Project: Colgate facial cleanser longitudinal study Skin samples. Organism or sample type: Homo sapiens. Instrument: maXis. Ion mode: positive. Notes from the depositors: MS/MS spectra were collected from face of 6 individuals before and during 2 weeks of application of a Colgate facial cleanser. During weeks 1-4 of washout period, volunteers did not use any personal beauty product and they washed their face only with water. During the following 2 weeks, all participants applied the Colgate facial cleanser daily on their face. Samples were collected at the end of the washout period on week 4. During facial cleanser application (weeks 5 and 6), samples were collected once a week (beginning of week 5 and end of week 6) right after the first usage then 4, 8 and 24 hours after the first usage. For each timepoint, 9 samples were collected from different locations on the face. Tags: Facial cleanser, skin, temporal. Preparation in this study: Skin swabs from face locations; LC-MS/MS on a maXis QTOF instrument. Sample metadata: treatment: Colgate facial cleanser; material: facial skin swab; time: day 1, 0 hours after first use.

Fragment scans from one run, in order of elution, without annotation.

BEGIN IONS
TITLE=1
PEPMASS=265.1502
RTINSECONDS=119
265.1503 100
120.0816 30
115.0887 26
115.0359 26
230.1302 26
247.0929 25
161.9851 23
139.0431 20
189.1664 19
249.1205 19
166.0891 18
247.1501 17
121.0871 16
247.1283 15
END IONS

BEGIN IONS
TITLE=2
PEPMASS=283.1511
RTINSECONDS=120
283.1514 100
281.1433 11
230.1494 10
179.1085 9
247.1396 9
223.0154 9
125.0931 9
223.1419 9
153.0866 8
111.0829 8
225.0291 8
225.1092 8
95.0840 7
239.1500 7
END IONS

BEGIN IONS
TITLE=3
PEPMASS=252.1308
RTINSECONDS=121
252.1279 100
208.0942 40
175.0762 32
212.0872 30
249.0485 25
234.0914 25
136.0794 23
234.1190 21
235.2020 21
235.1084 20
241.0162 20
193.1545 19
111.1136 17
201.0887 16
END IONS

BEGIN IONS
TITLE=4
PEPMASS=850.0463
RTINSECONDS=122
807.9970 100
850.0418 35
809.0111 20
675.9718 17
563.9666 16
337.9514 9
310.1589 8
175.9838 8
391.9284 7
267.1097 7
480.0073 6
543.9440 6
173.0420 6
247.0121 6
END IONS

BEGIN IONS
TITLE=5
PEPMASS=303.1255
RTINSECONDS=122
137.0606 100
273.1141 35
163.0782 24
151.0421 23
95.0491 22
268.1593 22
175.0751 20
207.0525 20
275.1443 19
107.0709 18
139.0695 18
156.0759 18
181.0676 17
285.1078 17
END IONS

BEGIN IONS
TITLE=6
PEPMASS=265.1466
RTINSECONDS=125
247.1366 100
175.0726 53
193.0853 34
187.0714 33
111.0903 31
248.0909 31
248.1362 31
185.0966 29
201.1282 29
173.0930 28
263.0912 28
197.0892 26
177.1250 26
221.1630 24
END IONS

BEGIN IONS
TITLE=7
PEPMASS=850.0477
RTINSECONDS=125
807.9960 100
850.0494 40
809.0027 31
675.9751 14
227.9263 13
810.0167 9
360.9294 8
328.9654 7
505.1684 6
468.1449 5
403.2224 5
228.9249 5
543.9642 5
501.1813 5
END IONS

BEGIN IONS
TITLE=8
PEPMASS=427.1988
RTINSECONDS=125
265.1425 100
247.1324 15
113.0801 12
188.0834 10
253.0701 10
121.0645 9
261.1101 9
107.0854 9
229.1237 9
425.6945 9
264.0830 8
425.1307 8
139.0551 8
160.1148 8
END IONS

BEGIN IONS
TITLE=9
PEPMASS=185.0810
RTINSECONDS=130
185.0817 100
153.0603 12
167.1066 11
124.0380 7
157.0945 7
154.0681 7
145.1032 7
86.0952 6
93.0699 5
145.9754 5
160.9659 5
140.0463 5
125.0658 4
161.9731 3
END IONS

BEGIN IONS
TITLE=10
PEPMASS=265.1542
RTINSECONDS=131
265.1514 100
166.0868 65
221.1596 26
182.0527 24
220.0581 23
211.1303 22
147.0800 21
120.0843 19
156.1102 19
248.0949 19
157.0964 18
167.0858 17
219.9351 15
205.0814 13
END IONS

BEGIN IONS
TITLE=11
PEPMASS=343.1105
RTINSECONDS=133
163.0765 100
327.2051 66
123.0451 55
214.1213 39
175.1214 38
308.1884 35
134.0839 33
262.1133 32
185.0821 32
177.0915 26
287.0986 25
171.0695 25
299.0853 23
116.0679 22
END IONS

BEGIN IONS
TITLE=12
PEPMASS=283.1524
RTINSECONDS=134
283.1501 100
183.0668 22
265.1447 21
263.0926 20
281.1385 20
167.1113 16
218.1644 14
223.1072 14
265.1191 14
144.0831 12
125.0584 11
236.1239 11
258.0031 10
238.0964 9
END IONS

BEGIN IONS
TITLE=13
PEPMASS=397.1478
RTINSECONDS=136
397.1479 100
352.1853 51
109.0654 25
102.0777 21
395.1771 19
337.1757 18
275.1458 16
167.0767 15
313.1914 15
237.0263 14
379.1900 14
121.0379 14
139.0520 14
228.9792 13
END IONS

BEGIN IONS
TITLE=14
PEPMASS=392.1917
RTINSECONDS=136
195.1035 100
213.1108 45
161.0300 41
149.0305 39
209.0746 38
295.1452 34
252.0799 33
197.0788 32
289.0135 30
291.1368 30
187.0674 29
205.1040 28
262.1287 28
161.0705 27
END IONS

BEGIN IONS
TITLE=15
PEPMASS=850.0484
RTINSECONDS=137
808.0012 100
850.0382 31
808.9987 21
543.9652 11
523.9621 11
501.1556 11
202.0929 8
563.9857 8
247.9313 7
395.1540 6
810.0226 6
247.0140 6
675.9628 6
676.9806 5
END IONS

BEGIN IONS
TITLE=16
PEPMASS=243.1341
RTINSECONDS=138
243.1320 100
197.1247 38
156.0812 14
129.0655 14
179.1057 12
189.1246 11
184.1881 11
189.0844 10
230.0600 10
101.0599 9
197.1532 9
198.1246 9
132.0977 8
207.1365 8
END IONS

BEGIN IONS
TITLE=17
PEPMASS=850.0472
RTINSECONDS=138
808.0004 100
850.0495 33
809.0084 18
675.9870 12
563.9539 11
431.9410 7
471.9501 7
695.9828 6
258.1073 5
451.9617 5
439.9785 5
236.9568 4
311.1393 4
185.0774 4
END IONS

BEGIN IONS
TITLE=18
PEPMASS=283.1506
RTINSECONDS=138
283.1519 100
121.1056 11
176.9646 10
163.1086 9
281.1887 8
207.2045 6
233.0743 6
250.1392 6
209.1167 6
156.0744 6
210.0746 6
241.1186 6
265.0712 6
251.2014 5
END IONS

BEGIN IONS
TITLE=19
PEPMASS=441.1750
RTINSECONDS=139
441.1722 100
326.0143 18
303.0905 16
245.0985 15
415.0914 13
187.1095 13
268.1216 13
99.0437 12
438.2315 12
439.2581 11
243.1314 11
422.0973 11
283.1569 11
294.1397 10
END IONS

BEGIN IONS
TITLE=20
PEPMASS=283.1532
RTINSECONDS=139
283.1510 100
265.1415 19
265.2554 13
195.1678 11
243.2349 11
281.1313 9
165.0921 9
247.1321 8
222.0774 7
97.0669 6
187.0799 6
265.2305 6
211.0904 5
209.1262 5
END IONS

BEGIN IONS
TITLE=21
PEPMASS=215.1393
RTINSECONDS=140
215.1374 100
125.0575 7
99.0434 7
197.1525 7
179.0984 6
136.0856 6
181.0866 5
154.1275 4
155.1115 3
156.1141 2
END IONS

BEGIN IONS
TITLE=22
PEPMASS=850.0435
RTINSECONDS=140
808.0060 100
850.0477 42
675.9806 22
563.9711 14
299.9276 9
523.9602 8
359.9482 7
319.9355 7
808.9951 7
246.9239 7
676.9826 6
251.0040 6
444.1719 6
467.1941 5
END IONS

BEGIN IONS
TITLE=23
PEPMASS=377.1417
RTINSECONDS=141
377.1422 100
319.1349 13
320.1387 5
360.2011 4
301.1190 3
261.1352 3
332.2132 3
259.0741 3
207.0659 2
180.0888 2
346.1475 2
143.1169 2
149.0666 2
138.0634 2
END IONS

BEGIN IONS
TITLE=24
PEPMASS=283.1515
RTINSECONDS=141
283.1509 100
265.1445 22
281.1346 21
120.0810 13
123.1138 9
99.0440 9
95.0526 7
167.1450 7
111.1209 7
183.0971 7
181.1210 6
172.0583 6
113.0935 6
197.0078 6
END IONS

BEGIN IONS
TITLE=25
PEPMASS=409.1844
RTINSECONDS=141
409.1850 100
407.1872 12
148.0618 6
233.1172 6
201.1272 6
251.1242 5
301.0471 5
327.0915 5
281.1620 5
330.0890 5
261.0899 5
299.0778 4
349.1208 4
178.0880 4
END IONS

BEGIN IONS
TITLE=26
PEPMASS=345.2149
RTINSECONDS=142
345.2130 100
215.1070 14
181.0459 11
311.1372 10
211.0788 8
343.1940 8
163.0786 8
237.2168 8
305.0904 7
291.1312 7
99.0933 7
225.0921 7
200.1185 6
166.0658 6
END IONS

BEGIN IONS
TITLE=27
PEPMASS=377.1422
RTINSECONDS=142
377.1441 100
319.1345 23
286.1588 6
282.1542 5
174.0954 5
139.1142 5
181.0814 5
304.1660 5
375.1577 5
176.1081 5
185.1646 4
361.1305 4
119.0903 4
333.1657 4
END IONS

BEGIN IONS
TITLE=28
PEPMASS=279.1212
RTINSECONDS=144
279.1192 100
244.1387 18
243.1642 14
261.1852 14
261.1197 12
120.0793 12
207.1056 12
242.1910 11
193.1044 11
263.1307 11
85.0308 10
225.1384 10
257.1530 10
163.1114 10
END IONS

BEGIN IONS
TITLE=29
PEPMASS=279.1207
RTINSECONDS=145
279.1201 100
120.0827 35
243.1216 28
91.0573 19
106.0514 14
260.0982 14
217.1498 11
167.0410 11
143.1049 11
238.1224 11
244.1591 11
215.1261 11
201.0481 10
149.0249 10
END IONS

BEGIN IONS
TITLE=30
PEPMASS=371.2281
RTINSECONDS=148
369.1885 100
133.0865 73
369.1484 42
223.0443 31
277.1284 27
353.0927 27
369.0771 26
325.0726 24
107.0505 23
238.1066 23
181.0402 23
179.0786 22
311.1046 22
351.1747 21
END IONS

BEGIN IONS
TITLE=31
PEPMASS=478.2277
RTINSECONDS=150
295.1081 100
329.1603 91
476.3036 84
478.2345 77
191.1064 68
133.0475 60
263.1334 60
107.0501 45
150.0747 43
115.0427 43
330.1677 43
459.2797 43
259.0814 42
275.1227 42
END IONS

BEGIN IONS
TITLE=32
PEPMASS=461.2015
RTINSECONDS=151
133.0522 100
209.1167 74
191.1048 62
245.1194 57
149.0627 46
203.0740 46
443.1993 31
97.0284 30
265.1436 30
263.1332 30
233.0771 25
187.0712 25
233.1187 23
276.1326 22
END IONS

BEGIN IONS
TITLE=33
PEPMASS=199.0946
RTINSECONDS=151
199.0933 100
94.9656 10
114.0648 9
140.0469 8
174.9934 8
123.0450 8
197.1500 6
156.1411 3
END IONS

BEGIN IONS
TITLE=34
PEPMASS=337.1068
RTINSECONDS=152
337.1051 100
321.1596 9
110.0746 8
115.0517 8
219.1201 6
149.0728 6
76.0425 6
203.1056 6
335.2155 6
335.1106 5
323.0241 5
189.0888 5
181.0489 5
243.0257 5
END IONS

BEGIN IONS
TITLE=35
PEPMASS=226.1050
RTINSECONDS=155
226.1063 100
207.1482 14
209.1165 11
209.1530 9
111.1134 8
209.0776 8
178.0576 7
123.1156 7
167.1091 7
127.0728 7
167.1345 7
149.0577 6
113.0634 6
180.9660 6
END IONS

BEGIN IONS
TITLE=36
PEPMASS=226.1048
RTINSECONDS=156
226.1068 100
209.1542 14
207.1345 12
127.0730 12
210.0665 7
91.0536 7
165.1218 7
113.0232 6
207.0969 6
104.0598 6
137.1400 6
121.0484 6
105.0685 5
167.1034 5
END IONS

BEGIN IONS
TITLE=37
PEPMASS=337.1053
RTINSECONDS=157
337.1023 100
107.0857 5
202.0642 5
231.1031 4
139.0513 4
158.0857 4
233.0607 4
225.1457 4
120.0798 4
277.0985 4
335.2169 4
181.0674 4
158.1163 4
176.1035 4
END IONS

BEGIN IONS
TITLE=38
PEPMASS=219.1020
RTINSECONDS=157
219.0988 100
158.0777 13
103.0356 13
160.0502 12
189.0899 12
147.0657 11
116.0590 8
191.1012 8
155.1025 8
170.0666 8
183.0941 8
169.0713 6
202.0830 6
217.1532 5
END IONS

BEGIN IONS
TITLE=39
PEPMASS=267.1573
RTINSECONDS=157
267.1569 100
249.1130 60
250.1140 6
204.0783 3
237.1081 2
231.1389 2
187.0780 2
END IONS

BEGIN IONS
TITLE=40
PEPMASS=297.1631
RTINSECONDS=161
297.1624 100
279.1357 49
277.1159 36
211.0703 18
295.1524 16
221.2252 14
187.1133 14
199.0878 13
141.1685 13
140.1051 11
223.0722 11
256.0743 11
91.0520 11
237.2213 11
END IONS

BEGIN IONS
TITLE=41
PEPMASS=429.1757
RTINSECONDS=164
251.1270 100
233.1163 60
175.0836 29
133.0474 25
249.1294 23
127.0412 21
252.1414 21
174.0989 21
409.2019 20
201.0885 19
250.1105 19
87.0478 18
267.1209 18
314.2284 18
END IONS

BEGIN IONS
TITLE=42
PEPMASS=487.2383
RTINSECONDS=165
103.0401 100
181.0507 42
441.2206 32
191.0906 25
235.1153 22
147.0637 21
323.1747 19
467.2590 19
180.0684 17
151.1080 17
103.0759 16
99.0446 16
233.1107 16
485.2718 16
END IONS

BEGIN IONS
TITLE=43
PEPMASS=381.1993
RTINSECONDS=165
381.1971 100
363.1841 26
249.1129 10
250.1161 9
345.1792 9
379.1934 8
143.1083 8
364.1631 8
221.0782 8
314.1327 7
251.1233 7
231.1223 7
233.1204 6
193.0451 6
END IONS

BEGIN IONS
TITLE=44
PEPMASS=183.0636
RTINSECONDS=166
183.0632 100
137.0990 17
159.9659 11
93.0709 11
115.9778 8
141.9641 6
166.1230 6
160.9761 5
152.0299 5
END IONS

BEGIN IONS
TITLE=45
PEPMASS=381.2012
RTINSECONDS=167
363.1876 100
379.1736 61
364.2025 56
363.1533 43
365.1984 38
345.1808 33
121.0393 30
215.1409 29
183.1194 27
140.1043 26
223.1368 24
319.1108 24
163.0751 23
233.1195 23
END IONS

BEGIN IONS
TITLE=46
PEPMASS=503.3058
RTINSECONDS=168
181.0495 100
503.3052 64
182.0523 55
131.0763 34
133.0886 33
177.1149 27
205.0995 26
199.0539 23
343.1099 22
251.1358 19
86.0949 17
267.1592 17
327.1965 17
337.0998 17
END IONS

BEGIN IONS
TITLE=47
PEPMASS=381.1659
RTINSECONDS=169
381.1649 100
363.1595 31
249.1164 29
233.1103 17
167.0772 16
364.1544 10
206.0870 9
219.0977 8
121.0412 8
379.1594 8
365.1977 7
145.1029 7
255.1098 6
319.1738 6
END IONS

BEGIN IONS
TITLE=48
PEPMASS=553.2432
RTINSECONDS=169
553.2486 100
249.1103 22
267.1248 16
495.2398 12
437.2326 11
283.1491 5
295.1502 4
181.0464 4
533.2803 4
250.1151 4
284.1574 4
323.1379 3
307.1508 3
265.1072 3
END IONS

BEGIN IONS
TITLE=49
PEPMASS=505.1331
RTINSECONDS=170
505.1301 100
365.0828 11
199.0599 10
265.1429 10
281.1801 8
249.1102 8
176.0446 7
166.0542 7
139.0496 7
279.1539 7
213.1860 6
503.2265 6
366.0878 6
371.2069 6
END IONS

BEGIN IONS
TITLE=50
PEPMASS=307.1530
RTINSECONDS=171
307.1513 100
249.1137 11
305.1374 10
95.0894 9
193.0904 8
171.0156 8
191.1365 7
200.0006 7
207.1015 6
289.1333 6
251.1012 6
181.0394 6
189.1272 6
237.0822 6
END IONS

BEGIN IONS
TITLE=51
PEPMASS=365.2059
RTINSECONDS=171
365.2088 100
167.0711 39
168.0722 8
347.2019 8
349.2031 7
329.1944 7
125.0959 7
97.0662 6
177.0911 6
236.1482 6
177.0575 6
345.1383 6
275.2024 6
141.0882 5
END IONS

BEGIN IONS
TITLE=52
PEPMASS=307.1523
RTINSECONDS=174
307.1508 100
305.1325 11
113.0577 7
124.0708 7
231.1554 6
210.9919 6
103.0736 6
149.0640 5
119.0881 5
156.0738 5
245.2178 5
283.1764 5
177.1092 4
259.1150 4
END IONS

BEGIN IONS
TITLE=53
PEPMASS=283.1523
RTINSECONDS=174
123.0406 100
164.0727 66
209.0483 63
121.0309 60
265.1813 53
107.0909 51
191.1082 50
111.1206 47
183.1080 47
265.1456 46
123.0807 45
169.0873 44
263.2371 44
167.0757 42
END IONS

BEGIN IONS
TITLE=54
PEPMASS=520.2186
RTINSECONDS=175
445.1851 100
293.1397 56
275.1283 33
446.1888 26
267.1555 18
247.1299 15
303.0840 12
294.1411 11
173.0671 10
285.0747 8
181.0486 8
409.1603 7
163.0408 7
123.0433 7
END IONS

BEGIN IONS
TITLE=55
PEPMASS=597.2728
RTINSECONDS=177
435.1704 100
597.2719 93
167.0714 73
267.1588 69
417.1507 62
263.0886 53
351.1760 36
539.2686 34
436.1860 30
265.1008 30
289.1711 26
233.0801 25
595.2621 24
235.0995 22
END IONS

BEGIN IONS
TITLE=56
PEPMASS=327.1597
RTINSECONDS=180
311.1285 100
109.0658 88
237.0857 86
205.0784 70
227.1693 66
285.2773 57
103.0348 55
89.0667 54
123.0481 51
133.0870 51
139.0772 51
166.1255 50
97.0640 48
137.0577 48
END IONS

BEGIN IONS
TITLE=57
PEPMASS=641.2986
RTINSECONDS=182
641.3006 100
583.2956 14
309.1804 11
371.1704 10
181.0512 10
381.1887 9
297.1695 8
408.2023 7
235.1061 7
156.0672 7
407.2056 6
357.1943 6
353.2071 6
219.0607 6
END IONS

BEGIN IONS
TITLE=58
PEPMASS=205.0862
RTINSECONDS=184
173.0606 100
205.0886 88
190.0585 71
145.0643 33
191.0683 12
155.0632 12
161.0949 12
117.0719 10
158.0356 8
137.0110 8
160.0451 8
161.0603 7
203.0866 7
162.9713 6
END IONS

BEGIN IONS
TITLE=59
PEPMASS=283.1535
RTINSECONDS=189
283.1525 100
243.2329 12
267.1577 12
226.1156 11
183.1021 10
265.1529 10
138.0678 9
265.1789 8
264.1569 8
155.1065 7
225.2154 7
281.1467 7
122.1069 7
247.0989 7
END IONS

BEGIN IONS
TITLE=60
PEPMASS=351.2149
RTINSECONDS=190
351.2139 100
349.1938 72
236.1429 45
333.2156 24
333.1671 23
99.0460 20
161.0930 19
166.0608 19
167.0771 19
175.1252 19
276.0885 19
205.1139 18
169.0787 18
221.1612 18
END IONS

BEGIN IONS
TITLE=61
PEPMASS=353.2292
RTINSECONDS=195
353.2285 100
351.2106 18
351.1810 14
335.2187 8
333.2096 5
169.0795 4
163.1199 3
224.0523 3
333.1749 3
99.0598 3
337.2164 3
331.3361 2
351.1337 2
189.1314 2
END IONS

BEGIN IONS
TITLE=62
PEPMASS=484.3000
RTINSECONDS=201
484.3003 100
438.2851 11
482.2493 8
466.2946 8
156.0744 8
177.0529 8
329.1097 7
481.2443 7
153.0894 6
164.0430 6
133.0871 6
463.2370 5
293.2201 5
165.0608 4
END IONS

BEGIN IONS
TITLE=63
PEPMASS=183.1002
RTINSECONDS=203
183.0986 100
159.9718 33
137.0991 29
156.1398 23
163.0005 16
111.0399 14
123.0408 13
109.1017 13
141.9562 12
168.0654 12
118.9379 9
END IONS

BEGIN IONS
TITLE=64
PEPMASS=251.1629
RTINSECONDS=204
191.1382 100
245.1066 79
139.0792 72
153.0898 71
161.0830 62
249.1493 62
194.0867 57
235.1313 49
199.0291 48
155.0952 44
205.1709 44
111.0424 40
207.0948 40
208.1311 27
END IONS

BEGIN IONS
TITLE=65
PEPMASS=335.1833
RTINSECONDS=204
335.1817 100
222.0756 10
333.1566 10
143.0721 7
236.1106 7
109.0643 6
167.0697 6
146.0906 5
252.1235 5
283.1944 5
188.0695 5
178.0772 5
137.0597 5
187.0699 5
END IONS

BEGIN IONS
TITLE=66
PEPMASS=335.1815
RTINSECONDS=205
335.1814 100
125.0934 12
149.0598 12
176.0694 9
203.1452 7
121.1077 6
296.2150 6
270.1848 6
203.1263 6
261.1698 6
190.0854 5
235.1050 5
308.2005 5
207.1048 4
END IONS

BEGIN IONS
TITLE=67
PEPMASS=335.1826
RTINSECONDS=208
335.1819 100
149.0630 14
319.2241 11
333.1373 11
333.1682 10
282.1521 10
107.0496 9
200.1037 9
159.0779 9
153.0903 8
316.1278 8
161.1287 7
162.0927 7
174.0298 7
END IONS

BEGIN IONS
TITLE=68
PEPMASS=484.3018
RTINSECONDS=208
484.3017 100
177.1120 16
133.0878 13
167.0671 12
332.1519 12
467.2978 12
438.3055 10
481.2548 10
239.1298 9
482.2502 9
132.0750 8
165.0546 8
134.0914 8
299.1191 8
END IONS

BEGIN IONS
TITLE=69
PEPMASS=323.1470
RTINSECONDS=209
323.1475 100
321.1859 21
289.1792 17
303.1664 14
207.0936 10
271.2090 10
215.1314 9
171.0654 8
107.0900 8
219.0983 8
120.0904 8
152.0650 8
305.1480 7
297.1587 7
END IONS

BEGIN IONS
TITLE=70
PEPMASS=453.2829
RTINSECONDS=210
453.2805 100
451.2698 56
451.2362 30
434.2538 11
104.0541 10
194.1211 9
394.1931 8
346.2142 8
177.0186 7
274.2144 7
433.2344 7
435.2691 7
213.1712 7
251.1243 7
END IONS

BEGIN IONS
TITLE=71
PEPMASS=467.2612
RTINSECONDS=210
467.2570 100
465.2479 36
351.1825 19
295.1523 17
133.0843 16
409.2171 15
109.0647 14
465.2854 13
451.2547 12
464.2427 10
261.1579 9
209.1059 9
206.0125 9
121.1056 8
END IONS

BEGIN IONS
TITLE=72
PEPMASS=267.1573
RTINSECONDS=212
267.1549 100
141.0875 7
161.0619 7
180.0813 6
249.1513 5
178.0970 5
187.1462 4
175.1180 4
184.1105 4
260.0903 4
209.1157 4
249.1874 4
263.0084 4
249.1113 4
END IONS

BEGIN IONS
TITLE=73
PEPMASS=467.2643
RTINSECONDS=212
465.2476 100
467.2621 75
251.1250 29
449.2436 16
177.1090 11
263.1276 11
305.2242 11
345.1138 11
250.1223 11
209.0887 10
409.2310 10
163.0747 10
451.2712 10
253.1439 9
END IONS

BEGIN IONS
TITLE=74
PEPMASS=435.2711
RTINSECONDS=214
435.2733 100
433.2135 38
148.0626 18
377.1533 18
211.1377 14
418.1674 13
417.2716 13
153.0884 11
433.2648 11
95.0490 11
264.1559 10
242.1199 10
263.1336 10
388.2809 10
END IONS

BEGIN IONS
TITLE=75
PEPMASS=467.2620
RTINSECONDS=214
465.2560 100
467.2603 83
251.1283 18
267.1583 16
225.1159 15
447.2351 15
323.1440 13
305.1340 13
307.1511 12
405.2254 12
449.2441 12
157.0823 11
281.1425 11
209.1227 11
END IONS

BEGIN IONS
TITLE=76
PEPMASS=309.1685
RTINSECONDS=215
309.1667 100
307.1524 30
173.1021 30
291.1957 23
267.1009 21
115.0760 21
275.2072 20
292.2246 19
161.0736 18
292.1960 18
93.0700 16
191.0648 15
147.1132 13
99.0437 13
END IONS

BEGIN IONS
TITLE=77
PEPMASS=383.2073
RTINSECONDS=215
383.2030 100
381.2169 56
381.1850 50
381.1235 42
177.0857 41
290.2234 40
123.0443 39
121.1005 39
183.0996 37
98.0980 33
275.1992 33
365.1991 33
309.2224 30
161.0592 28
END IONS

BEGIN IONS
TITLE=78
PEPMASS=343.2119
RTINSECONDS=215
181.0514 100
163.0777 36
182.0568 32
309.2076 25
323.1754 22
161.0622 22
207.1418 22
137.0583 21
326.2321 21
291.1939 19
265.1905 19
200.1275 18
296.1963 18
91.0580 18
END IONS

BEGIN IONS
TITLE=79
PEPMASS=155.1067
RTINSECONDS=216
155.1052 100
109.1040 35
119.0842 33
95.0878 30
113.9663 23
85.0277 21
131.9737 19
137.0954 19
END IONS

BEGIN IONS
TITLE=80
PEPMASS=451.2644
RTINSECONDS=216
451.2618 100
449.2569 51
177.0558 10
167.0708 9
433.2596 9
289.1804 8
161.1425 8
345.1996 7
335.1754 7
195.0516 6
334.2155 6
239.1256 5
435.2742 5
237.1404 5
END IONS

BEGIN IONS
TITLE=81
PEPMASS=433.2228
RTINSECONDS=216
307.1648 100
107.0496 46
308.1731 45
181.0488 37
349.1835 33
153.0910 31
375.2124 27
311.1271 22
233.0758 21
173.0999 20
296.1713 19
193.1687 19
213.0094 18
294.1331 18
END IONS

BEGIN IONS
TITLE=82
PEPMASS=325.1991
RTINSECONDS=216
325.2027 100
159.0841 58
181.0533 43
306.1813 36
153.0574 31
171.1194 30
270.2141 29
133.1070 27
185.1088 27
226.1511 27
278.2205 27
99.0482 26
191.0983 25
220.1399 25
END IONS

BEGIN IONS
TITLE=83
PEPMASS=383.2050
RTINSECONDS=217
383.2031 100
381.2176 27
251.1499 13
165.0914 13
119.0844 12
180.1055 12
259.1653 12
163.1091 12
181.1252 11
111.0802 11
327.2137 11
237.1562 10
347.1853 10
349.2018 10
END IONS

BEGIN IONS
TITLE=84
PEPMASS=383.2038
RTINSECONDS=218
383.2033 100
123.0417 30
185.1179 19
207.0983 17
365.1323 17
159.0881 16
351.2139 15
162.1411 15
237.1153 15
178.1284 14
149.0895 14
381.2275 14
133.0564 13
234.1603 13
END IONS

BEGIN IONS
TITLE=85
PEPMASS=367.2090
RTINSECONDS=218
367.2086 100
365.1930 83
365.1393 43
125.0574 13
349.2007 12
249.0950 12
351.2083 11
109.1066 11
250.1170 11
183.1034 11
348.2201 10
197.1149 10
99.0442 9
167.0721 9
END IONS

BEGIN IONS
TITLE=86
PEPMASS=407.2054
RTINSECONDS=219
407.2010 100
251.1262 35
405.1880 13
293.1458 8
205.0918 7
265.1372 7
257.1279 6
209.1193 6
362.1001 6
405.2694 6
95.0850 6
311.2248 5
331.0902 5
267.1653 5
END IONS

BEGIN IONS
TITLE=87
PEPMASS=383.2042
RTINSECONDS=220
383.2089 100
381.2225 64
223.1667 27
167.0672 25
251.1656 24
367.1822 22
119.0891 21
181.0511 21
367.2107 20
99.0467 19
141.0194 19
141.0695 19
287.1662 17
163.1135 17
END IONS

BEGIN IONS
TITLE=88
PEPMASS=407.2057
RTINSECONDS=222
407.2026 100
251.1239 32
405.2230 10
222.1222 8
293.1365 8
405.2783 7
279.1551 6
249.1102 5
227.1274 5
185.0760 5
405.1695 4
173.1177 4
296.1847 4
125.0956 3
END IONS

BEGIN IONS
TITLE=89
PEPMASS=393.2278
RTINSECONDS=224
393.2228 100
391.2175 28
375.2462 13
167.1037 11
357.1825 10
159.0678 10
357.2403 10
209.0739 9
277.2178 9
349.2007 9
191.1478 9
225.1319 9
391.1795 9
177.1157 8
END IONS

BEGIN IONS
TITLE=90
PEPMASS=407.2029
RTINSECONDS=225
407.2018 100
405.1936 36
233.1176 24
140.0837 20
179.1118 20
199.0881 20
348.1376 19
175.0685 17
387.2516 16
209.1507 16
370.2074 15
203.0766 15
355.2450 15
330.0715 15
END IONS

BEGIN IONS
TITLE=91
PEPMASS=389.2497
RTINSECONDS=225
389.2541 100
163.1115 28
352.2514 26
354.2363 21
155.1043 18
227.1994 16
185.1655 16
167.0740 15
191.1087 15
387.2110 15
336.2702 14
387.1839 14
345.1669 14
122.1057 13
END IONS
